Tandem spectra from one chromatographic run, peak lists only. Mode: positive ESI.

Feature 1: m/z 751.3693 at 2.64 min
<mz>96.037 126.057 138.054 139.057 154.054 168.065 169.069 186.075 187.082 199.180 204.083 227.188 241.188 268.124 274.052 294.183 317.065 343.067 347.215 366.107 366.137 367.152 407.177 483.289 545.292 546.293 622.023 627.937 638.282 677.849 705.981 725.976 729.791 729.932 749.291 751.373</mz>
<intensity>9 11 66 17 9 46 11 23 10 10 77 12 10 9 9 8 10 10 8 20 100 20 10 11 15 10 19 9 10 9 10 9 9 11 10 19</intensity>

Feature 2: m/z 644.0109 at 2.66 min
<mz>91.041 147.118 166.008 173.092 216.144 227.961 234.096 271.936 274.927 286.971 287.915 372.929 375.240 379.409 416.932 452.680 481.174 485.683 513.109 517.994 519.994 530.945 536.539 546.442 571.228 582.004 602.023 606.388 608.461 622.033 640.747 641.000 641.501 642.010 642.362 644.011</mz>
<intensity>4 3 3 3 3 3 3 3 3 3 3 3 3 3 3 3 3 3 3 5 3 4 3 3 3 4 18 3 3 3 4 30 13 4 4 100</intensity>

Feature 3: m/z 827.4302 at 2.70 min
<mz>98.037 121.083 126.057 167.117 168.070 169.099 184.049 195.108 199.109 204.086 214.078 217.120 218.122 245.152 257.028 266.151 268.130 313.073 314.110 314.172 315.175 343.219 365.223 369.140 412.666 449.870 468.229 471.206 499.096 559.252 607.351 611.349 655.318 683.312 729.806 746.046</mz>
<intensity>6 6 8 15 6 12 8 8 6 8 6 40 7 6 6 9 6 7 10 100 22 6 11 6 8 6 6 6 6 8 16 9 11 12 6 6</intensity>

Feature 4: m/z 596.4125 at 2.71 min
<mz>100.111 141.101 168.068 171.120 200.137 213.197 227.096 228.136 229.135 241.188 242.184 243.143 258.223 294.180 296.010 311.205 313.067 337.099 339.190 349.084 356.226 367.190 369.287 379.255 397.096 418.110 452.288 469.308 483.328 484.333 497.309 498.309 525.703 551.395 584.316 596.413</mz>
<intensity>38 6 4 4 15 5 4 4 4 12 6 5 9 6 5 5 5 5 4 5 12 6 9 4 7 4 7 4 10 4 7 7 4 4 5 100</intensity>

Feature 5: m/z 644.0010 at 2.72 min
<mz>128.107 188.089 200.062 204.102 210.093 213.120 216.905 223.111 237.222 250.059 261.006 269.891 285.093 299.012 303.138 316.904 331.109 387.053 387.224 409.042 441.143 480.151 506.439 538.027 541.267 542.008 550.485 561.682 563.010 585.802 597.957 602.024 640.813 640.944 641.003 641.484</mz>
<intensity>20 35 27 23 24 30 24 21 32 23 22 30 25 20 22 23 23 21 24 24 20 28 23 35 27 22 24 28 22 34 24 83 29 23 100 27</intensity>

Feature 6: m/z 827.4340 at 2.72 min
<mz>110.949 126.055 171.109 197.126 203.051 217.116 242.079 255.083 256.136 281.163 296.030 314.171 314.274 315.163 319.186 365.218 428.514 434.101 435.414 481.112 495.076 501.766 506.562 555.093 607.348 608.331 622.037 633.050 644.931 655.305 665.293 683.314 687.651 699.843 719.331 827.427</mz>
<intensity>11 11 8 10 11 39 8 9 10 7 7 100 8 10 11 18 7 8 8 7 8 8 7 9 16 11 10 7 7 15 8 15 8 8 8 11</intensity>

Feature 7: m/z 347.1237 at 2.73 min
<mz>97.031 105.034 113.963 119.049 119.895 120.082 128.060 138.054 166.053 170.098 172.101 173.074 185.049 185.131 191.020 198.094 201.137 211.019 217.086 226.015 226.092 227.089 228.102 240.102 242.105 260.121 271.268 301.116 301.156 302.672 316.809 322.950 324.163 345.161 345.187 347.126</mz>
<intensity>6 7 7 8 6 6 7 9 11 6 6 6 6 6 6 10 6 8 7 6 7 7 7 7 10 8 6 12 6 6 6 6 6 6 13 100</intensity>

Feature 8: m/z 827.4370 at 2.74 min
<mz>169.094 195.108 212.112 214.082 217.118 218.123 235.097 264.996 266.156 294.186 314.173 315.174 316.176 365.214 369.915 371.155 408.040 419.175 430.257 444.047 497.063 513.895 516.212 527.097 556.113 589.331 607.340 608.362 611.346 622.026 654.974 655.308 684.995 726.188 761.429 793.467</mz>
<intensity>12 8 7 8 50 15 8 8 11 9 100 15 8 14 6 7 8 7 8 8 8 7 9 7 7 6 10 8 9 10 9 12 6 7 8 8</intensity>

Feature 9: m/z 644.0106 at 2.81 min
<mz>120.085 128.077 209.011 210.916 214.123 239.934 242.144 258.974 289.054 308.155 319.137 324.866 327.074 352.112 365.672 390.200 471.908 472.224 476.196 482.098 492.747 501.251 506.305 515.254 600.955 602.023 607.172 624.302 640.942 641.004 641.498 641.742 642.006 642.220 642.380 644.010</mz>
<intensity>2 2 2 2 2 2 2 2 2 2 2 2 2 2 2 2 2 2 2 2 2 2 2 2 2 9 2 2 2 31 8 2 2 2 2 100</intensity>

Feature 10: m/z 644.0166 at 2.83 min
<mz>170.060 180.097 204.090 211.090 211.141 212.911 251.873 264.931 285.030 301.120 307.949 311.135 319.991 326.654 330.669 334.130 342.205 346.842 415.954 455.981 496.987 498.742 518.007 519.237 540.008 557.005 562.015 602.014 617.962 622.034 641.007 641.166 641.506 642.186 642.391 644.012</mz>
<intensity>6 6 5 6 5 6 6 5 7 5 6 7 5 6 7 7 6 6 5 5 6 7 9 6 6 5 10 26 6 15 28 6 6 6 6 100</intensity>

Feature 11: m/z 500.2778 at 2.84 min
<mz>102.054 103.049 123.042 123.071 126.052 140.073 145.028 149.062 163.024 165.055 166.057 167.109 168.039 171.009 189.128 199.072 202.046 215.139 219.142 220.935 226.092 236.133 241.100 245.119 261.040 270.140 273.142 287.107 307.207 321.100 324.222 325.232 345.423 386.729 417.103 500.276</mz>
<intensity>8 7 53 11 14 14 12 14 7 32 7 8 8 10 7 11 8 10 8 7 7 21 10 7 7 7 10 8 11 7 20 10 9 9 7 100</intensity>

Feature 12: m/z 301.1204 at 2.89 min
<mz>95.047 117.034 118.040 120.008 123.042 135.044 153.052 163.037 164.046 165.055 179.008 180.101 189.026 202.039 203.002 208.059 210.089 212.088 221.016 228.100 238.987 239.021 241.093 257.030 258.009 258.037 259.039 264.026 280.078 283.109 284.109 289.072 289.230 298.071 299.147 301.118</mz>
<intensity>5 12 4 4 9 14 5 100 8 7 9 13 6 5 5 5 8 8 14 6 5 21 17 38 5 5 5 5 6 6 6 15 6 9 5 18</intensity>

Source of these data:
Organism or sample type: Homo sapiens
Instrument: impact
Study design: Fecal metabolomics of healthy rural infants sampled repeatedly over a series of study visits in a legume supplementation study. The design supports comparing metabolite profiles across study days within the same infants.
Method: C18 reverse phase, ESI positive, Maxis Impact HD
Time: day 24
Extract: ethanol-water (9:1)
Clinical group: healthy
Material: feces
Title: Malawi Legume Study
Keywords: Stool, metabolomics
MassIVE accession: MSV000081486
